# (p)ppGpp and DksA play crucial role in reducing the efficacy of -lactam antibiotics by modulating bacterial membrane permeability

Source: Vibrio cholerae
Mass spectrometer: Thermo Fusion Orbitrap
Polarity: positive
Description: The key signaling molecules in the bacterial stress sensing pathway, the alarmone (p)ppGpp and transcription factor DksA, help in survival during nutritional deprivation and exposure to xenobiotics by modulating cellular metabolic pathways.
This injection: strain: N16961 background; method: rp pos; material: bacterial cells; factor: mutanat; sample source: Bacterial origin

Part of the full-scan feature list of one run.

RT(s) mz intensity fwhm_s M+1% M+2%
291 317.029 6.7e3 14 - -
291 359.211 4.2e3 37 - -
291 238.083 3.4e3 21 - -
293 304.187 3.1e4 7 - -
293 195.123 2.0e4 14 - -
293 165.127 7.9e3 115 - -
293 222.149 5.5e3 12 - -
293 237.185 5.3e3 16 - -
293 203.128 4.9e3 34 - -
295 274.176 2.9e4 5 - -
295 217.105 2.5e4 7 - -
295 334.197 2.1e4 7 - -
295 165.091 2.1e4 20 - -
295 141.091 1.5e4 9 - -
295 319.661 1.5e4 7 - -
295 173.117 1.3e4 390 - -
295 348.159 1.1e4 16 - -
295 136.105 6.6e3 176 - -
295 275.124 5.9e3 16 - -
295 116.017 4.8e3 35 - -
297 233.059 3.1e4 9 - -
297 212.121 1.8e4 7 - -
297 508.107 1.7e4 5 - -
297 183.101 1.0e4 18 - -
297 123.044 6.1e3 7 - -
297 211.133 6.1e3 43 - -
297 181.002 5.6e3 35 - -
299 295.090 9.8e3 9 - -
299 273.108 7.1e3 7 - -
299 299.126 6.8e3 110 - -
299 85.029 6.2e3 21 - -
299 227.164 6.1e3 130 - -
299 563.555 6.0e3 27 - -
299 218.220 4.4e3 16 - -
300 247.129 4.0e4 7 - -
300 405.125 9.1e3 160 - -
300 229.216 5.8e3 99 - -
300 128.107 5.5e3 50 - -
300 332.280 5.0e3 50 - -
300 520.139 4.9e3 16 - -
300 159.113 4.7e3 20 - -
302 456.046 2.7e4 9 34 -
302 390.112 5.5e3 32 - -
302 88.991 4.1e3 21 - -
304 300.192 4.2e4 11 - -
304 376.682 3.7e4 7 - -
304 243.134 3.3e4 7 - -
304 333.185 2.9e4 117 - -
304 165.091 1.7e4 7 - -
304 141.091 1.5e4 14 - -
304 238.079 7.5e3 32 - -
304 159.065 6.4e3 165 - -
304 185.042 6.2e3 20 - -
304 255.196 5.8e3 115 - -
304 211.206 5.0e3 14 - -
306 147.014 1.0e4 192 - -
306 225.148 3.9e3 20 - -
307 581.759 2.7e4 7 58 -
309 161.981 1.1e4 241 - -
309 389.203 6.5e3 9 - -
309 161.096 5.8e3 23 - -
311 356.070 7.3e3 78 - -
311 242.220 5.3e3 23 - -
311 172.977 5.2e3 18 - -
311 197.115 5.1e3 43 - -
311 164.979 5.0e3 25 - -
313 403.128 4.3e4 275 - -
313 165.091 1.9e4 11 - -
313 203.164 7.9e3 325 - -
313 315.155 6.2e3 11 - -
313 224.067 5.2e3 21 - -
315 433.229 3.2e4 7 - -
315 886.871 1.1e4 5 87 -
315 517.262 9.7e3 9 - -
315 137.060 6.1e3 92 - -
315 594.158 5.4e3 16 - -
315 257.136 4.7e3 59 - -
316 785.330 3.5e4 5 68 -
316 487.288 3.1e4 5 - -
316 135.023 1.1e4 163 - -
316 175.133 7.7e3 323 - -
316 203.107 6.1e3 7 - -
316 193.122 5.5e3 62 - -
316 165.164 5.1e3 34 - -
316 104.071 5.0e3 18 - -
316 256.079 4.9e3 28 - -
316 289.238 4.4e3 25 - -
316 166.086 3.8e3 20 - -
318 300.192 2.9e4 16 - -
318 139.075 2.4e4 12 - -
318 377.208 1.1e4 7 - -
318 129.055 7.9e3 28 - -
318 139.050 5.0e3 62 - -
318 234.946 4.8e3 16 - -
320 445.253 3.7e4 7 - -
320 457.678 1.8e4 7 - -
320 418.735 1.4e4 7 - -
320 169.047 1.1e4 12 - -
320 280.994 9.2e3 170 - -
320 115.038 6.7e3 53 - -
320 163.018 5.5e3 16 - -
320 243.196 5.4e3 34 - -
320 340.088 5.2e3 9 - -
320 223.133 5.1e3 21 - -
320 112.076 5.0e3 11 - -
320 430.088 5.0e3 20 - -
320 179.105 4.6e3 14 - -
322 139.018 1.9e4 408 - -
322 370.136 1.3e4 5 - -
322 173.029 8.4e3 202 - -
322 153.052 8.2e3 53 - -
322 181.071 7.9e3 268 - -
322 159.102 7.7e3 321 - -
323 165.091 1.7e4 16 - -
323 265.216 5.5e3 30 - -
323 154.956 5.3e3 39 - -
323 164.980 5.2e3 23 - -
323 255.268 4.9e3 30 - -
323 113.019 4.9e3 34 - -
323 227.938 3.9e3 12 - -
325 358.197 3.3e4 5 - -
325 141.091 1.9e4 48 - -
325 181.084 6.8e3 11 - -
325 281.248 6.8e3 69 - -
325 125.133 6.4e3 69 - -
325 201.112 5.8e3 55 - -
325 213.001 4.6e3 18 - -
325 403.218 4.6e3 11 - -
327 250.201 5.4e3 18 - -
327 168.008 4.3e3 16 - -
329 148.976 3.0e4 46 - -
329 345.043 9.1e3 20 - -
331 562.272 4.3e4 7 - -
331 750.209 3.1e4 7 31 -
331 375.608 1.3e4 9 - -
331 95.060 4.3e3 16 - -
331 139.139 3.9e3 25 - -
332 261.131 3.2e4 7 - -
332 239.149 2.9e4 7 - -
332 227.175 2.1e4 5 - -
332 364.154 1.2e4 5 - -
332 389.203 1.2e4 11 - -
332 517.262 7.7e3 11 - -
332 83.049 5.1e3 18 - -
334 922.389 3.6e4 5 83 -
334 185.081 1.1e4 16 - -
334 217.107 9.2e3 52 - -
334 173.079 5.7e3 50 - -
334 203.107 4.9e3 14 - -
334 384.772 4.9e3 11 - -
336 350.509 3.4e4 7 - -
336 318.166 1.9e4 11 - -
336 348.177 1.9e4 11 - -
336 330.203 1.5e4 12 - -
336 112.120 9.3e3 284 - -
336 238.079 6.6e3 147 - -
336 243.232 5.9e3 82 - -
336 218.183 4.6e3 20 - -
338 821.852 2.1e4 11 - -
338 305.269 8.1e3 364 - -
338 280.097 5.0e3 25 - -
338 143.997 4.7e3 25 - -
339 231.043 3.9e4 9 - -
339 167.013 3.8e4 273 - -
339 165.091 1.8e4 21 - -
339 171.063 1.6e4 30 - -
339 253.025 1.5e4 9 - -
339 195.123 8.4e3 66 - -
339 129.066 5.9e3 46 - -
339 206.048 5.3e3 7 - -
339 192.033 4.0e3 11 - -
341 196.004 3.5e4 12 - -
341 332.182 1.9e4 9 - -
341 241.205 7.7e3 83 - -
341 416.251 4.8e3 11 - -
343 185.081 1.5e4 7 - -
343 397.046 1.2e4 9 - -
343 256.093 1.2e4 9 - -
343 149.081 6.4e3 23 - -
343 185.006 5.0e3 20 - -
343 160.097 4.5e3 21 - -
345 351.628 2.9e4 7 - -
345 362.192 2.0e4 9 - -
345 236.209 4.2e3 20 - -
347 113.060 1.9e4 254 - -
347 469.099 7.5e3 83 - -
348 162.991 4.2e4 18 - -
348 417.235 3.0e4 9 - -
348 72.045 9.6e3 227 - -
348 249.185 7.4e3 43 - -
348 129.055 7.0e3 30 - -
348 392.185 6.3e3 12 - -
348 98.060 4.3e3 11 - -
348 215.201 4.0e3 14 - -
350 203.016 9.0e3 174 - -
350 343.198 8.6e3 11 - -
350 214.090 7.7e3 282 - -
350 229.068 6.9e3 9 - -
350 161.096 5.5e3 16 - -
352 314.207 3.7e4 7 - -
